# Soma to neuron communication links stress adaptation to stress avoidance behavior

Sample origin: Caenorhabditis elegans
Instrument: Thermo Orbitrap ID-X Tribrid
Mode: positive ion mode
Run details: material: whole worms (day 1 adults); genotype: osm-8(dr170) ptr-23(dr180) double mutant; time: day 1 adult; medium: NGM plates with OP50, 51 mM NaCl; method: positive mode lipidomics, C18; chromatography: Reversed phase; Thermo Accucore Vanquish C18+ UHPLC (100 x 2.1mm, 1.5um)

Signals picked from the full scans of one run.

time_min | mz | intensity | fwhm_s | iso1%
4.37 | 608.3925 | 3.7e5 | 8 | -
4.37 | 682.3633 | 2.1e5 | 8 | -
4.37 | 664.4553 | 1.9e5 | 14 | -
4.40 | 399.3105 | 1.3e6 | 8 | 24
4.40 | 444.3684 | 5.8e5 | 8 | -
4.40 | 752.4853 | 4.5e5 | 15 | 42
4.40 | 431.3842 | 2.9e5 | 18 | -
4.40 | 776.5438 | 2.6e5 | 18 | 39
4.40 | 858.5835 | 2.1e5 | 26 | 61
4.40 | 486.4153 | 1.7e5 | 8 | -
4.40 | 287.1853 | 1.6e5 | 12 | -
4.40 | 379.3571 | 1.4e5 | 20 | -
4.42 | 554.4628 | 4.9e5 | 6 | -
4.42 | 538.3867 | 3.3e5 | 14 | -
4.42 | 945.5847 | 2.0e5 | 12 | 119
4.42 | 782.4976 | 1.4e5 | 24 | -
4.42 | 630.7255 | 1.4e5 | 6 | -
4.42 | 804.5173 | 1.4e5 | 21 | -
4.45 | 874.5800 | 5.9e5 | 15 | 51
4.45 | 355.2268 | 3.6e5 | 6 | -
4.45 | 760.5124 | 2.6e5 | 39 | -
4.47 | 884.5645 | 5.7e5 | 52 | 50
4.47 | 786.5281 | 4.6e5 | 55 | 53
4.47 | 822.5283 | 4.1e5 | 35 | 57
4.47 | 727.4740 | 1.5e5 | 12 | -
4.50 | 766.5017 | 6.5e5 | 9 | 49
4.50 | 510.4364 | 6.0e5 | 6 | 36
4.50 | 646.4072 | 4.5e5 | 6 | -
4.53 | 860.5430 | 1.1e6 | 23 | 60
4.53 | 754.5014 | 2.0e5 | 30 | -
4.53 | 371.3056 | 1.9e5 | 6 | -
4.53 | 606.4124 | 1.9e5 | 6 | -
4.53 | 834.5493 | 1.8e5 | 21 | 48
4.55 | 856.5689 | 8.2e5 | 20 | 44
4.55 | 802.5595 | 8.1e5 | 23 | 46
4.55 | 740.4860 | 5.4e5 | 9 | 41
4.58 | 496.3397 | 7.2e5 | 6 | -
4.58 | 784.5124 | 4.6e5 | 17 | 51
4.58 | 340.3573 | 3.5e5 | 6 | -
4.58 | 547.1134 | 2.8e5 | 12 | 39
4.58 | 490.3267 | 2.7e5 | 6 | -
4.58 | 547.3645 | 2.6e5 | 12 | -
4.60 | 818.5544 | 1.3e6 | 14 | 52
4.60 | 399.3105 | 1.1e6 | 8 | 29
4.60 | 842.5322 | 9.3e5 | 32 | 55
4.60 | 466.4102 | 6.7e5 | 6 | -
4.60 | 1092.7185 | 6.0e5 | 11 | 108
4.60 | 810.5280 | 5.5e5 | 21 | 53
4.60 | 676.9336 | 4.8e5 | 8 | 82
4.60 | 728.8144 | 4.1e5 | 21 | 159
4.60 | 1352.8602 | 3.2e5 | 8 | -
4.60 | 421.2926 | 2.8e5 | 6 | -
4.60 | 886.5792 | 2.7e5 | 47 | -
4.60 | 792.5179 | 2.5e5 | 14 | 50
4.60 | 505.0778 | 2.3e5 | 12 | -
4.60 | 546.8628 | 2.3e5 | 15 | -
4.60 | 1354.8615 | 2.0e5 | 6 | -
4.63 | 1008.1448 | 1.2e6 | 8 | 114
4.63 | 672.4330 | 8.0e5 | 8 | 129
4.63 | 774.5279 | 5.9e5 | 32 | -
4.63 | 504.8269 | 3.1e5 | 8 | -
4.63 | 742.5026 | 3.0e5 | 23 | 51
4.63 | 815.1735 | 2.3e5 | 8 | -
4.63 | 504.5760 | 2.1e5 | 18 | -
4.63 | 1221.7553 | 1.4e5 | 15 | 92
4.65 | 474.3137 | 6.4e5 | 8 | 31
4.65 | 519.3712 | 4.2e5 | 6 | -
4.65 | 532.3661 | 1.8e5 | 6 | -
4.65 | 367.2267 | 1.7e5 | 6 | -
4.68 | 812.5437 | 1.0e6 | 29 | 49
4.68 | 385.2374 | 2.6e5 | 6 | -
4.68 | 768.5172 | 2.1e5 | 62 | 51
4.68 | 491.3402 | 1.6e5 | 6 | -
4.70 | 902.3943 | 9.3e5 | 9 | 63
4.70 | 422.3840 | 5.0e5 | 6 | -
4.70 | 930.4253 | 3.2e5 | 6 | 46
4.70 | 885.3666 | 2.9e5 | 6 | -
4.70 | 628.1946 | 2.8e5 | 8 | 50
4.70 | 405.3574 | 2.2e5 | 6 | -
4.73 | 456.4046 | 1.9e5 | 9 | -
4.75 | 775.5312 | 2.8e5 | 33 | -
4.75 | 526.4460 | 2.0e5 | 6 | -
4.78 | 756.5172 | 2.5e5 | 32 | 60
4.78 | 846.8761 | 2.0e5 | 6 | -
4.78 | 635.4102 | 1.9e5 | 6 | -
4.80 | 800.5437 | 1.3e6 | 40 | 51
4.80 | 818.5325 | 1.2e6 | 14 | 51
4.80 | 780.5171 | 8.2e5 | 12 | 44
4.80 | 616.0499 | 5.6e5 | 9 | 131
4.80 | 457.2866 | 2.9e5 | 6 | -
4.80 | 298.3103 | 2.1e5 | 6 | -
4.80 | 345.1908 | 1.5e5 | 123 | -
4.83 | 798.5279 | 1.4e6 | 14 | 55
4.83 | 816.5748 | 8.9e5 | 21 | 48
4.83 | 676.9334 | 6.4e5 | 9 | 73
4.83 | 840.5160 | 4.2e5 | 12 | 45
4.83 | 1352.8603 | 3.7e5 | 6 | 94
4.83 | 708.9531 | 3.5e5 | 9 | 116
4.83 | 1137.6837 | 2.1e5 | 11 | -
4.83 | 806.5535 | 2.0e5 | 11 | -
4.85 | 762.5280 | 3.8e5 | 12 | 49
4.85 | 820.5113 | 2.7e5 | 9 | -
4.85 | 381.1884 | 2.6e5 | 11 | -
4.85 | 404.2278 | 2.5e5 | 333 | -
4.85 | 383.1676 | 2.3e5 | 15 | -
4.85 | 369.1884 | 2.0e5 | 30 | -
4.85 | 367.1726 | 1.9e5 | 18 | -
4.85 | 285.1697 | 1.9e5 | 233 | -
4.85 | 421.2545 | 1.8e5 | 17 | -
4.85 | 415.1938 | 1.8e5 | 11 | -
4.85 | 327.1413 | 1.7e5 | 109 | -
4.85 | 810.4918 | 1.7e5 | 9 | -
4.85 | 803.5420 | 1.7e5 | 20 | 69
4.85 | 387.1991 | 1.6e5 | 18 | -
4.85 | 410.2384 | 1.4e5 | 187 | -
4.85 | 343.1731 | 1.4e5 | 24 | -
4.85 | 383.2046 | 1.4e5 | 20 | -
4.88 | 1183.7126 | 9.5e5 | 8 | 70
4.88 | 592.3598 | 8.1e5 | 6 | 73
4.88 | 380.2278 | 4.1e5 | 313 | -
4.88 | 449.3374 | 3.7e5 | 17 | 33
4.88 | 341.1569 | 3.4e5 | 14 | -
4.88 | 385.1832 | 3.3e5 | 20 | -
4.88 | 295.1152 | 2.9e5 | 9 | -
4.88 | 329.1569 | 2.6e5 | 17 | -
4.88 | 399.1989 | 2.3e5 | 15 | -
4.88 | 441.2094 | 2.2e5 | 14 | -
4.88 | 339.1413 | 2.2e5 | 17 | -
4.88 | 353.1570 | 2.2e5 | 11 | -
4.88 | 443.2251 | 2.1e5 | 14 | -
4.88 | 425.2145 | 2.1e5 | 17 | -
4.88 | 357.1519 | 1.9e5 | 15 | -
4.88 | 744.5176 | 1.9e5 | 46 | -
4.88 | 455.2250 | 1.9e5 | 17 | -
4.88 | 345.1519 | 1.8e5 | 11 | -
4.88 | 411.1988 | 1.7e5 | 14 | -
4.88 | 355.1729 | 1.7e5 | 12 | -
4.88 | 459.2199 | 1.6e5 | 17 | -
4.88 | 499.2514 | 1.6e5 | 15 | -
4.88 | 311.1462 | 1.6e5 | 108 | -
4.88 | 439.2298 | 1.6e5 | 29 | -
4.88 | 884.5397 | 1.5e5 | 14 | -
4.88 | 267.1199 | 1.5e5 | 79 | -
4.88 | 430.2434 | 1.5e5 | 122 | -
4.88 | 483.2562 | 1.5e5 | 12 | -
4.88 | 309.1308 | 1.5e5 | 26 | -
4.88 | 297.1304 | 1.5e5 | 12 | -
4.88 | 437.2869 | 1.4e5 | 12 | -
4.88 | 550.3221 | 1.4e5 | 154 | -
4.88 | 325.1621 | 1.4e5 | 38 | -
4.88 | 848.5648 | 1.4e5 | 33 | -
4.88 | 369.1519 | 1.4e5 | 14 | -
4.90 | 521.2906 | 1.1e6 | 8 | 27
4.90 | 432.3319 | 4.2e5 | 58 | -
4.90 | 781.8347 | 1.4e5 | 18 | -
4.93 | 379.3182 | 1.4e6 | 8 | 24
4.93 | 279.3046 | 8.5e5 | 8 | -
4.93 | 402.3941 | 7.7e5 | 8 | -
4.93 | 339.3257 | 4.6e5 | 8 | -
4.93 | 297.3151 | 4.1e5 | 6 | -
4.93 | 413.3049 | 4.0e5 | 8 | -
4.96 | 357.3363 | 9.1e5 | 8 | -
4.96 | 295.2995 | 7.7e5 | 8 | -
4.96 | 400.3784 | 3.2e5 | 6 | -
4.96 | 888.5956 | 2.6e5 | 18 | 45
4.96 | 834.5751 | 1.9e5 | 15 | -
4.96 | 887.5827 | 1.8e5 | 46 | -
4.98 | 862.5588 | 8.9e5 | 26 | 64
4.98 | 360.2320 | 5.5e5 | 6 | -
4.98 | 844.5483 | 5.3e5 | 47 | -
4.98 | 355.3207 | 4.2e5 | 8 | -
4.98 | 395.3883 | 2.5e5 | 52 | -
5.01 | 284.2947 | 8.3e5 | 8 | -
5.01 | 366.3730 | 3.7e5 | 6 | -
5.01 | 778.5018 | 1.4e5 | 14 | -
5.03 | 480.3447 | 3.8e5 | 6 | -
5.06 | 412.4149 | 4.6e5 | 8 | -
5.06 | 790.5228 | 3.1e5 | 12 | 48
5.06 | 468.4410 | 1.5e5 | 79 | -
5.08 | 788.5435 | 7.0e5 | 29 | 45
5.08 | 770.5329 | 3.5e5 | 36 | 39
5.08 | 458.3264 | 2.1e5 | 6 | -
5.08 | 529.3442 | 1.6e5 | 6 | -
5.11 | 870.5850 | 2.4e5 | 18 | -
5.11 | 399.3256 | 1.6e5 | 6 | -
5.13 | 510.3553 | 1.2e6 | 8 | 26
5.13 | 482.3604 | 3.1e5 | 6 | -
5.13 | 820.5702 | 1.7e5 | 15 | 48
5.16 | 806.5334 | 8.8e5 | 9 | 51
5.16 | 845.5517 | 3.3e5 | 44 | 49
5.18 | 716.4007 | 9.5e5 | 9 | 51
5.18 | 776.5436 | 9.4e5 | 15 | 52
5.18 | 868.5695 | 3.3e5 | 59 | 55
5.18 | 823.2070 | 2.4e5 | 18 | 149
5.18 | 617.9081 | 2.2e5 | 15 | -
5.18 | 1234.3072 | 2.0e5 | 18 | 128
5.18 | 617.6571 | 1.7e5 | 26 | -
5.18 | 721.3560 | 1.7e5 | 6 | -
5.21 | 744.4322 | 9.3e5 | 9 | 52
5.21 | 767.1592 | 6.1e5 | 9 | 72
5.21 | 757.4270 | 3.7e5 | 9 | 57
5.21 | 618.1588 | 2.3e5 | 12 | -
5.23 | 355.2842 | 1.1e6 | 8 | 23
5.23 | 1149.7335 | 4.3e5 | 8 | -
5.23 | 400.3420 | 4.1e5 | 8 | -
5.23 | 512.3945 | 4.1e5 | 6 | -
5.23 | 377.2661 | 4.1e5 | 8 | -
5.23 | 304.2118 | 1.8e5 | 198 | -
5.26 | 875.5837 | 1.6e5 | 24 | -
5.26 | 747.5883 | 1.6e5 | 6 | -
5.26 | 470.4202 | 1.4e5 | 6 | -
5.28 | 772.4906 | 2.3e5 | 8 | -
5.28 | 850.5598 | 1.4e5 | 39 | 53
5.31 | 540.4985 | 1.5e6 | 6 | 38
5.31 | 796.5485 | 6.1e5 | 44 | 57
5.31 | 758.5326 | 4.7e5 | 9 | 51
5.31 | 864.5739 | 3.2e5 | 50 | 58
5.31 | 866.5540 | 2.9e5 | 12 | -
5.31 | 748.4906 | 1.5e5 | 18 | -
5.34 | 412.3784 | 1.5e6 | 6 | 23
5.34 | 368.4250 | 1.3e6 | 12 | 25
5.34 | 772.5122 | 4.0e5 | 9 | -
5.36 | 425.3048 | 1.4e5 | 6 | -
5.39 | 819.0241 | 3.6e5 | 11 | 76
5.39 | 280.1624 | 2.5e5 | 61 | -
5.39 | 575.3703 | 1.5e5 | 20 | -
5.39 | 1235.8131 | 1.4e5 | 26 | -
5.39 | 546.0175 | 1.4e5 | 8 | 79
5.39 | 766.5013 | 1.4e5 | 8 | -
5.41 | 1150.2356 | 6.8e5 | 8 | 72
5.41 | 782.5328 | 4.9e5 | 14 | 52
5.41 | 575.6213 | 2.8e5 | 9 | -
5.41 | 494.2959 | 2.3e5 | 160 | -
5.41 | 575.8722 | 2.3e5 | 8 | -
5.41 | 429.2398 | 1.4e5 | 50 | -
5.44 | 826.5596 | 7.1e5 | 12 | -
5.44 | 794.5330 | 4.8e5 | 12 | 48
5.44 | 766.8249 | 4.6e5 | 8 | -
5.44 | 767.4928 | 4.6e5 | 8 | -
5.44 | 746.4968 | 2.2e5 | 11 | -
5.44 | 493.4081 | 1.4e5 | 18 | -
5.44 | 832.5320 | 1.4e5 | 32 | -
5.46 | 279.1590 | 1.5e6 | 59 | -
5.46 | 478.3890 | 8.1e5 | 58 | 38
5.46 | 1065.1602 | 6.4e5 | 9 | 135
5.46 | 402.3577 | 6.0e5 | 8 | -
5.46 | 710.4429 | 4.7e5 | 8 | 113
5.46 | 588.4469 | 4.4e5 | 9 | 30
5.46 | 593.4019 | 1.9e5 | 8 | -
5.46 | 464.3733 | 1.7e5 | 64 | -
5.46 | 318.2275 | 1.7e5 | 160 | -
5.46 | 533.3336 | 1.7e5 | 9 | -
5.46 | 506.2958 | 1.5e5 | 163 | -
5.46 | 450.3575 | 1.5e5 | 50 | -
5.46 | 778.5225 | 1.5e5 | 21 | -
5.49 | 379.2818 | 9.2e5 | 8 | -
5.49 | 830.5906 | 2.7e5 | 12 | 45
5.49 | 492.4046 | 2.2e5 | 50 | -
5.49 | 261.1485 | 1.6e5 | 64 | -
5.51 | 798.5067 | 1.4e6 | 8 | 57
5.51 | 846.5858 | 3.8e5 | 24 | 48
5.51 | 383.3308 | 2.2e5 | 9 | -
5.51 | 773.5159 | 2.1e5 | 8 | -
5.54 | 786.5066 | 4.5e5 | 8 | 52
5.56 | 756.5030 | 3.0e5 | 6 | -
5.59 | 786.5647 | 4.7e5 | 12 | 57
5.59 | 490.3009 | 1.7e5 | 138 | -
5.61 | 642.4644 | 9.9e5 | 8 | 48
5.61 | 259.1903 | 4.7e5 | 9 | -
5.61 | 388.3421 | 2.7e5 | 8 | -
5.64 | 393.2976 | 7.9e5 | 9 | 25
5.64 | 798.5280 | 7.1e5 | 11 | 51
5.64 | 818.5235 | 5.6e5 | 8 | 77
5.64 | 837.5462 | 4.1e5 | 9 | -
5.64 | 458.4202 | 2.6e5 | 8 | -
5.64 | 702.2133 | 2.1e5 | 6 | -
5.64 | 414.3577 | 1.5e5 | 11 | -
5.66 | 370.3314 | 2.4e5 | 8 | -
5.66 | 850.5403 | 2.1e5 | 6 | -
5.66 | 736.4911 | 1.7e5 | 12 | -
5.66 | 770.4970 | 1.6e5 | 11 | -
5.69 | 733.9494 | 4.4e5 | 9 | 83
5.72 | 1466.8910 | 2.5e5 | 8 | 70
5.72 | 752.4854 | 1.7e5 | 8 | -
5.72 | 796.4885 | 1.4e5 | 9 | -
5.74 | 784.5485 | 1.1e6 | 11 | 49
5.74 | 524.3709 | 5.7e5 | 8 | -
5.74 | 796.5119 | 3.6e5 | 9 | 54
5.74 | 415.3569 | 2.6e5 | 8 | -
5.74 | 460.4148 | 2.3e5 | 6 | -
5.74 | 756.5168 | 1.4e5 | 11 | -
5.77 | 780.5172 | 4.5e5 | 9 | 44
5.77 | 504.3165 | 1.6e5 | 146 | -
5.77 | 332.2432 | 1.5e5 | 155 | -
5.79 | 840.5748 | 1.2e6 | 12 | 53
5.79 | 338.3417 | 4.9e5 | 9 | 28
5.79 | 778.5016 | 2.8e5 | 9 | 48
5.79 | 818.5327 | 2.6e5 | 9 | 59
5.79 | 866.5900 | 1.6e5 | 17 | 45
5.79 | 812.5072 | 1.4e5 | 6 | -
5.82 | 679.5617 | 7.6e5 | 6 | 43
5.82 | 827.5627 | 3.7e5 | 20 | -
5.82 | 478.3009 | 2.3e5 | 150 | -
5.84 | 473.3178 | 1.1e6 | 8 | 36
5.84 | 518.3760 | 6.5e5 | 8 | 36
5.84 | 808.5484 | 6.3e5 | 12 | 53
5.84 | 536.4096 | 4.8e5 | 8 | -
5.84 | 448.2904 | 4.1e5 | 155 | -
5.84 | 760.5121 | 3.6e5 | 8 | 48
5.84 | 531.3713 | 2.9e5 | 6 | -
5.84 | 870.5485 | 2.6e5 | 9 | 56
5.84 | 495.3005 | 1.4e5 | 8 | -
5.87 | 560.4228 | 6.3e5 | 8 | 31
5.87 | 816.4809 | 3.8e5 | 8 | -
5.87 | 352.2329 | 3.5e5 | 141 | -
5.87 | 426.4305 | 3.0e5 | 6 | -
5.87 | 824.5219 | 2.7e5 | 9 | 54
5.87 | 446.3111 | 2.1e5 | 131 | -
5.87 | 574.4386 | 1.9e5 | 8 | -
5.87 | 450.3060 | 1.9e5 | 122 | -
5.89 | 408.2591 | 4.8e5 | 140 | -
5.89 | 790.5593 | 4.5e5 | 20 | 52
5.89 | 330.1911 | 1.9e5 | 211 | -
5.89 | 1376.3992 | 1.6e5 | 12 | -
5.92 | 804.5750 | 6.4e5 | 18 | 55
5.92 | 724.4910 | 4.7e5 | 9 | 43
5.92 | 430.4254 | 2.8e5 | 6 | -
5.92 | 388.2330 | 2.2e5 | 161 | -
5.92 | 407.3495 | 1.7e5 | 6 | -
5.92 | 917.5999 | 1.6e5 | 15 | 109
5.92 | 688.7026 | 1.6e5 | 9 | -
5.94 | 861.5517 | 5.1e5 | 8 | 79
5.97 | 767.5601 | 3.6e5 | 6 | 47
5.97 | 861.8862 | 3.1e5 | 11 | -
5.97 | 846.5642 | 3.1e5 | 41 | 57
5.97 | 646.6666 | 2.4e5 | 6 | -
5.97 | 646.4162 | 2.2e5 | 9 | -
5.97 | 1291.3225 | 2.0e5 | 9 | 153
5.97 | 1292.8284 | 1.7e5 | 8 | -
5.97 | 874.5806 | 1.4e5 | 20 | 56
5.99 | 772.4910 | 9.6e5 | 6 | 52
5.99 | 800.5769 | 5.2e5 | 17 | 59
5.99 | 834.5045 | 3.4e5 | 8 | 56
5.99 | 489.3130 | 2.0e5 | 6 | -
5.99 | 376.2693 | 1.7e5 | 157 | -
6.02 | 804.4686 | 4.0e5 | 8 | 48
6.02 | 700.4910 | 1.7e5 | 27 | 49
6.04 | 410.3991 | 1.3e6 | 6 | 30
6.04 | 828.5750 | 6.4e5 | 21 | 58
6.04 | 788.5802 | 3.0e5 | 12 | 53
6.04 | 430.2798 | 1.7e5 | 87 | -
6.04 | 427.2514 | 1.4e5 | 9 | -
6.07 | 784.5485 | 9.8e5 | 18 | 51
6.07 | 476.3292 | 6.4e5 | 8 | -
6.07 | 504.3608 | 4.7e5 | 8 | -
6.07 | 459.3023 | 4.1e5 | 8 | -
6.07 | 546.4076 | 3.3e5 | 8 | -
6.07 | 800.4734 | 1.7e5 | 8 | -
6.07 | 517.3557 | 1.4e5 | 8 | -
6.10 | 822.5041 | 1.6e6 | 9 | 57
6.10 | 712.4911 | 3.6e5 | 9 | 45
6.10 | 772.5486 | 3.4e5 | 26 | 42
6.10 | 858.5748 | 3.1e5 | 8 | 68
6.12 | 824.5433 | 8.2e5 | 9 | 53
6.12 | 784.5139 | 2.6e5 | 9 | -
6.12 | 792.5382 | 1.6e5 | 8 | -
6.15 | 464.2852 | 3.1e5 | 144 | -
6.15 | 766.5014 | 2.5e5 | 8 | -
6.17 | 346.2224 | 5.7e5 | 164 | -
6.17 | 760.5484 | 3.1e5 | 12 | 48
6.17 | 358.2224 | 2.0e5 | 161 | -
6.17 | 748.5121 | 1.5e5 | 14 | -
6.17 | 826.5955 | 1.4e5 | 11 | -
6.20 | 420.2591 | 5.1e5 | 166 | -
6.20 | 861.2174 | 2.6e5 | 12 | 204
6.20 | 662.4755 | 1.9e5 | 9 | -
6.22 | 376.2329 | 4.7e5 | 167 | -
6.22 | 436.2540 | 3.8e5 | 167 | -
6.22 | 1291.3235 | 2.6e5 | 9 | 129
6.22 | 272.1492 | 1.8e5 | 341 | -
6.22 | 506.3322 | 1.7e5 | 157 | -
6.22 | 422.2384 | 1.4e5 | 158 | -
6.22 | 520.3114 | 1.4e5 | 143 | -
6.22 | 478.2645 | 1.4e5 | 163 | -
6.25 | 822.5642 | 1.0e6 | 14 | 56
6.25 | 818.5904 | 7.7e5 | 17 | 53
6.25 | 774.5277 | 4.6e5 | 9 | 43
6.25 | 1206.7495 | 4.6e5 | 8 | 143
6.25 | 804.8352 | 2.7e5 | 9 | 167
6.25 | 353.1570 | 2.4e5 | 11 | -
6.25 | 462.2695 | 2.3e5 | 318 | -
6.25 | 438.2696 | 2.2e5 | 134 | -
6.25 | 323.1464 | 2.2e5 | 15 | -
6.25 | 454.2645 | 2.0e5 | 128 | -
6.25 | 466.2646 | 1.8e5 | 316 | -
6.25 | 283.1150 | 1.7e5 | 20 | -
6.25 | 415.1938 | 1.7e5 | 9 | -
6.25 | 480.2802 | 1.5e5 | 161 | -
6.25 | 355.1728 | 1.5e5 | 15 | -
6.25 | 431.1887 | 1.5e5 | 12 | -
